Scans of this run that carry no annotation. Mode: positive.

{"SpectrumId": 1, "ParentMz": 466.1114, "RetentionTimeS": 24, "mzs": [136.0596, 155.0142, 162.0210, 162.0748, 188.0589, 192.0497, 198.0206, 206.0645, 216.0314, 234.0439, 252.0709, 253.0747, 319.0592, 337.0694], "intensities": [65, 113, 114, 115, 39, 61, 46, 98, 135, 67, 999, 80, 65, 40]}

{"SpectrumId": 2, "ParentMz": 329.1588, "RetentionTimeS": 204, "mzs": [95.0869, 105.0328, 123.0792, 149.0602, 150.0641, 183.0648, 255.1230], "intensities": [42, 201, 54, 999, 52, 71, 110]}

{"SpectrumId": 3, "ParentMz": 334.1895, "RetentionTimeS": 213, "mzs": [97.0663, 101.0575, 105.0334, 106.0364, 109.0637, 123.0780, 149.0606, 150.0632, 195.0855], "intensities": [36, 28, 345, 26, 33, 29, 999, 129, 36]}

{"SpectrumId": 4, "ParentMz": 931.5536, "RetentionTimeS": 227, "mzs": [72.0833, 84.0830, 86.0990, 110.0731, 129.1045, 186.0900, 186.1270, 197.1312, 273.1256, 608.3318, 608.8341, 755.4150, 755.6626, 755.9155], "intensities": [296, 281, 344, 550, 999, 288, 290, 348, 298, 344, 269, 230, 432, 350]}

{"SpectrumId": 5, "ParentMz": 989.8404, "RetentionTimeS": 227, "mzs": [86.0988, 110.0728, 129.1041, 186.0901, 273.1246, 706.6338, 706.8850, 755.4135, 755.6688, 755.9178, 756.1677, 780.4324, 780.6841, 780.9373], "intensities": [525, 590, 999, 465, 441, 314, 347, 382, 514, 580, 385, 588, 625, 321]}

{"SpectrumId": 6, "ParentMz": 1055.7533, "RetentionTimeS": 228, "mzs": [86.0983, 110.0731, 129.1036, 186.0902, 218.1174, 273.1239, 731.1537, 755.6653, 755.9157, 756.1667, 780.1823, 780.4332, 780.6840, 780.9348], "intensities": [790, 524, 999, 396, 424, 578, 417, 689, 806, 395, 502, 717, 669, 465]}

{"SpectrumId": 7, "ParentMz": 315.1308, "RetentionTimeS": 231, "mzs": [105.0359, 123.0845, 149.0626, 150.0655, 181.0885], "intensities": [389, 42, 999, 144, 84]}

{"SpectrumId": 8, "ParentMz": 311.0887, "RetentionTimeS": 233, "mzs": [92.0519, 108.0467, 127.0521, 141.0550, 154.0642, 155.0716, 156.0145, 156.0799, 157.0822, 173.0623, 218.0274, 230.0833, 245.1088, 311.0884], "intensities": [90, 380, 47, 42, 127, 62, 396, 999, 76, 64, 89, 45, 112, 139]}

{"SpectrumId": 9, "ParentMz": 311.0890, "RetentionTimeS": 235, "mzs": [92.0517, 108.0466, 141.0564, 154.0639, 155.0711, 156.0147, 156.0799, 157.0518, 157.0829, 173.0624, 218.0278, 230.0863, 245.1093, 311.0896], "intensities": [116, 420, 44, 121, 64, 336, 999, 44, 65, 79, 65, 42, 112, 142]}

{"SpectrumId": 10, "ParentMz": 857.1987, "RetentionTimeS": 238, "mzs": [84.0829, 86.0989, 102.0568, 129.1050, 136.0793, 149.0775, 187.1490, 215.1441, 260.1129, 373.2005, 725.9490, 726.4532, 789.9998, 790.5038], "intensities": [301, 536, 328, 952, 326, 401, 534, 279, 999, 425, 298, 305, 325, 299]}

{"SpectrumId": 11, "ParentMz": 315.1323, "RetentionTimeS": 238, "mzs": [105.0353, 123.0519, 149.0622, 150.0649, 156.0793, 157.0209], "intensities": [263, 47, 999, 137, 71, 43]}

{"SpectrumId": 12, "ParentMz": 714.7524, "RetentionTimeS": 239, "mzs": [70.0680, 84.0464, 84.0829, 86.0989, 102.0573, 104.0554, 120.0832, 129.1049, 136.0790, 186.1298, 187.1477, 260.1129, 300.1274, 373.2005], "intensities": [173, 244, 297, 466, 244, 172, 220, 999, 456, 145, 326, 428, 152, 158]}

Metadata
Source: Rattus sp.
MS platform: maXis
Preparation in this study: C18 reversed-phase UHPLC with Bruker maXis Impact, positive polarity LC-MS/MS.
Extract: dilution 1X
Material: pelvic floor muscle
Dataset: Rat Pelvic Floor Muscles Test Dataset Upload 2
Tags: rat, pelvic floor muscles, pregnancy
